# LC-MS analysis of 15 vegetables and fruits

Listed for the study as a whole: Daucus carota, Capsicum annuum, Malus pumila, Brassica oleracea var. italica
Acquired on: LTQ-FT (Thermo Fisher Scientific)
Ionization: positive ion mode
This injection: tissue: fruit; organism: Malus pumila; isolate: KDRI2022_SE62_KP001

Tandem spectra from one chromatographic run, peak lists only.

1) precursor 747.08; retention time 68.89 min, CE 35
210.14,41
252.82,39
343.29,42
383.12,45
400.48,74
491.33,36
504.39,88
519.32,54
573.18,100
609.40,93
651.58,38
679.27,36
686.52,41
697.46,38
728.55,74
729.86,85
735.38,76
744.44,45

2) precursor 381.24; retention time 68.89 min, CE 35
321.37,4
363.23,100

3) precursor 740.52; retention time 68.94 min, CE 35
599.47,100

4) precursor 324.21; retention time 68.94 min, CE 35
268.14,100

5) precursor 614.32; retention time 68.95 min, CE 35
307.64,31
380.79,62
400.58,20
410.44,48
420.29,21
433.88,32
448.24,27
484.20,24
514.49,25
526.53,30
554.68,33
567.27,21
568.43,21
569.57,34
571.73,21
596.08,100
597.20,31
604.75,44

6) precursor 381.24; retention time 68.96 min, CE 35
290.37,4
293.23,6
323.25,4
363.28,100

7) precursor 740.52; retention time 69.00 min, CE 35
599.50,100

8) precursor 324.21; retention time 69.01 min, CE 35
268.12,100

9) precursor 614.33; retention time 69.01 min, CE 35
282.23,11
323.26,15
351.17,11
357.23,19
408.23,11
430.25,15
455.83,13
515.61,14
540.30,25
551.41,12
560.88,21
570.55,14
579.16,11
582.29,11
585.66,11
586.84,13
595.93,100
596.84,11

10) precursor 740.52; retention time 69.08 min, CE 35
599.50,100

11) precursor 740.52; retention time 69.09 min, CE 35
599.51,100
600.62,61

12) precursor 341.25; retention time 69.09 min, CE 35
307.22,5
325.24,100

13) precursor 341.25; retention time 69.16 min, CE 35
307.18,4
325.22,100

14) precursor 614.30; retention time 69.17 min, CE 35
236.78,35
349.38,30
351.34,40
431.38,27
434.43,43
467.35,36
504.37,26
505.64,24
512.98,29
519.30,40
560.10,37
562.30,24
570.05,39
573.06,24
578.60,37
581.00,24
595.57,54
596.41,100

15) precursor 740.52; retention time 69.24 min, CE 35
599.50,100
600.55,70

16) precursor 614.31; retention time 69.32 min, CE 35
267.36,30
325.29,25
392.25,27
455.25,43
468.54,42
526.32,30
540.45,61
554.88,57
556.02,22
567.90,27
569.05,23
569.76,24
579.28,39
581.47,24
595.40,89
596.49,100
601.56,78
603.84,63

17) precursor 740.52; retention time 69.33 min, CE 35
599.52,100
600.58,56

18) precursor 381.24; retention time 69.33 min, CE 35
290.45,4
293.37,4
321.19,4
323.04,8
363.25,100

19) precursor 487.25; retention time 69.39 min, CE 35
163.10,6
201.21,12
219.06,23
295.19,6
311.25,100
389.22,9
415.24,4
433.18,9
451.16,11
469.30,18

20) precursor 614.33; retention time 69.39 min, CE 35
177.33,22
336.28,17
349.43,23
375.54,20
386.44,16
421.65,22
472.93,23
482.34,25
498.28,22
520.30,31
523.90,31
565.12,17
573.28,24
579.30,72
587.18,24
596.14,100
597.22,54
604.90,30

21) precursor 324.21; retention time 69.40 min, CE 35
268.14,100

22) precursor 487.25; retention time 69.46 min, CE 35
163.13,7
201.14,9
219.09,34
311.13,100
389.36,7
415.31,5
433.20,14
451.20,8
469.24,18

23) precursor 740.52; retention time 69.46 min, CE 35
599.52,100

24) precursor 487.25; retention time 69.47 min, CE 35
163.09,8
164.14,5
200.96,9
202.13,9
219.04,24
220.12,30
311.18,65
312.25,100
336.29,5
390.36,12
398.52,6
416.35,7
434.19,14
452.25,12
470.25,29

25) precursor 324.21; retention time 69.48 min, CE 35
268.16,100

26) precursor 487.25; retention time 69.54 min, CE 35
163.13,5
201.07,14
219.18,36
311.25,100
377.25,4
389.34,8
433.26,11
451.21,8
469.26,16

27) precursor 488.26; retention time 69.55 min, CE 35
163.11,5
201.12,8
202.25,15
219.15,33
220.14,32
293.71,7
295.22,5
296.30,5
311.15,66
312.26,100
336.38,5
390.32,12
396.10,4
416.35,10
434.33,13
452.29,16
469.26,6
470.28,29

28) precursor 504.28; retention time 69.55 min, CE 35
311.20,14
469.38,4
487.07,100

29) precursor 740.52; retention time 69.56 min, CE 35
599.52,100

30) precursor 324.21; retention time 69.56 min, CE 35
268.14,100
